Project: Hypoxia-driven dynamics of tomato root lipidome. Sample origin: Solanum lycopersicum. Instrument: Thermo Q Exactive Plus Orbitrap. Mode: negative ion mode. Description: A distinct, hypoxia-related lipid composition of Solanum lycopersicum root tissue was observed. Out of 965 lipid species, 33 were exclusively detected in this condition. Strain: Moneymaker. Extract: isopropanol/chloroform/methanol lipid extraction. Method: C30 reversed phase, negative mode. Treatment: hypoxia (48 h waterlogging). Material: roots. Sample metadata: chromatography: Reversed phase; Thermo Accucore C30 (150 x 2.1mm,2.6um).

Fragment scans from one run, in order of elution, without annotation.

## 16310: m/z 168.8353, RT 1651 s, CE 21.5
dominant (>50%): 125.096 168.835 | minor (5-20%): 71.049 125.059 | trace (<5%): 66.089 69.033 83.049 97.065 134.865

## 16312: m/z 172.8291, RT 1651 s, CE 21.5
dominant (>50%): 111.080 172.830 | minor (5-20%): 59.012 112.984 129.878 | trace (<5%): 68.899 76.957 78.953 83.048 101.048 127.111 128.880 128.938 129.055 129.091 145.086

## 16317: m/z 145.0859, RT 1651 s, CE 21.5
dominant (>50%): 115.919 | major (20-50%): 83.049 99.080 100.932 101.059 145.086 | minor (5-20%): 99.924 116.920 116.927 | trace (<5%): 65.015 138.171

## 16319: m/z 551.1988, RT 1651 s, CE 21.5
dominant (>50%): 112.984 | minor (5-20%): 68.994

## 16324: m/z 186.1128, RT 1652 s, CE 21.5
dominant (>50%): 125.096 186.113 | major (20-50%): 158.892 | minor (5-20%): 142.897 | trace (<5%): 57.974 59.908 64.927 65.993 97.064 97.914 99.924 115.919 124.151 127.888 139.888 141.904 142.122 147.917 169.086

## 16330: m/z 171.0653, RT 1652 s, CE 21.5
dominant (>50%): 112.984 127.075 171.065 | major (20-50%): 71.104 76.956 | minor (5-20%): 50.056 59.012 68.994 74.960 92.873 99.080 99.966 109.064 111.080 127.111 129.934 134.864 136.862

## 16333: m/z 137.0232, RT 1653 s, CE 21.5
dominant (>50%): 93.033 137.024 | minor (5-20%): 108.020 108.899

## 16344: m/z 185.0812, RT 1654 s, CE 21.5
dominant (>50%): 140.899 141.091 156.894 185.081 | major (20-50%): 125.096 | minor (5-20%): 97.064 97.093 97.914 113.096 123.080 138.890 139.888 141.904 167.071 | trace (<5%): 89.882

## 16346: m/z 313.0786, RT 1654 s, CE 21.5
dominant (>50%): 75.007 91.021 | major (20-50%): 255.233 | trace (<5%): 50.900 58.994 151.110 211.145 272.266 297.047

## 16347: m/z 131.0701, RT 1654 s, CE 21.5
dominant (>50%): 87.044 131.070 | major (20-50%): 71.100 85.064 113.925 | minor (5-20%): 71.104 99.925

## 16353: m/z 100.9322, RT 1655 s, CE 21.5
dominant (>50%): 100.932 | trace (<5%): 76.112

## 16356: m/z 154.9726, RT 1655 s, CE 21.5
dominant (>50%): 112.984 | major (20-50%): 60.986 | minor (5-20%): 58.990 68.994 | trace (<5%): 111.044 111.080 154.972

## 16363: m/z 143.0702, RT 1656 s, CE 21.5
dominant (>50%): 68.996 102.130 143.070

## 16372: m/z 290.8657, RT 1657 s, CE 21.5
dominant (>50%): 258.876 | minor (5-20%): 164.888 | trace (<5%): 112.984 258.847 258.904 290.865

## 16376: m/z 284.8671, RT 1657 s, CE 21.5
dominant (>50%): 252.877 | minor (5-20%): 71.103 112.984 158.889 284.869 | trace (<5%): 59.986

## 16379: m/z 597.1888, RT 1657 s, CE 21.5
dominant (>50%): 158.974 | major (20-50%): 115.919 | minor (5-20%): 100.932 112.984 | trace (<5%): 109.024 142.035 522.819

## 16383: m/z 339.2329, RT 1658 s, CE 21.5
dominant (>50%): 339.233 | trace (<5%): 163.111

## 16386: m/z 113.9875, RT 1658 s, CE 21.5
dominant (>50%): 68.994 69.998 | minor (5-20%): 97.930 113.988 | trace (<5%): 57.033 59.049 70.028

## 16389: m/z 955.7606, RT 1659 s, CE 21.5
dominant (>50%): 353.343 | major (20-50%): 307.891 388.170 435.124 578.762 705.328

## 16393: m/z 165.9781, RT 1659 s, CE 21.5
dominant (>50%): 165.978 | minor (5-20%): 70.987 | trace (<5%): 123.080 150.009 151.083 152.843

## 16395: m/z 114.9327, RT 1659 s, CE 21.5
dominant (>50%): 68.994 114.933 | major (20-50%): 99.924 | minor (5-20%): 71.012 71.049 97.930 107.883

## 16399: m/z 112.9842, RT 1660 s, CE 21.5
dominant (>50%): 68.994 | minor (5-20%): 112.984 | trace (<5%): 70.094

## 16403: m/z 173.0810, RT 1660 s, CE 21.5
dominant (>50%): 173.081 | major (20-50%): 111.080 | minor (5-20%): 129.878 | trace (<5%): 59.012 61.987 99.924 111.044 112.083 112.984 127.112 128.880 129.054 129.091 155.886

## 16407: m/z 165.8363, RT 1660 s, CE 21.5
dominant (>50%): 165.836 | minor (5-20%): 71.035 | trace (<5%): 62.061 122.023 149.008 150.008

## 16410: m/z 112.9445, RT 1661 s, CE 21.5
dominant (>50%): 68.994 | trace (<5%): 59.049

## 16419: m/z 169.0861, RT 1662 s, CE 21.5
dominant (>50%): 125.096 | major (20-50%): 169.086 | minor (5-20%): 70.908 71.049 83.049 97.064 125.060 134.864 | trace (<5%): 81.033

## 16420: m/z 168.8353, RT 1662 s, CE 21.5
dominant (>50%): 125.096 168.835 | major (20-50%): 69.892 | minor (5-20%): 71.049 97.064 123.081 125.059 | trace (<5%): 55.017 134.864 147.862

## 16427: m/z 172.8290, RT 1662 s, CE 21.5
dominant (>50%): 111.080 172.830 | minor (5-20%): 59.012 129.054 129.091 129.878 | trace (<5%): 61.947 76.957 112.984 115.075 127.111 155.886

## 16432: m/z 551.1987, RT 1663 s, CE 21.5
dominant (>50%): 112.984 | minor (5-20%): 68.994

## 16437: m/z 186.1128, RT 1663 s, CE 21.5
dominant (>50%): 125.096 186.113 | minor (5-20%): 71.065 142.897 158.892 | trace (<5%): 57.974 59.012 71.069 97.064 97.914 112.984 127.888 139.888 141.903 142.094 143.071
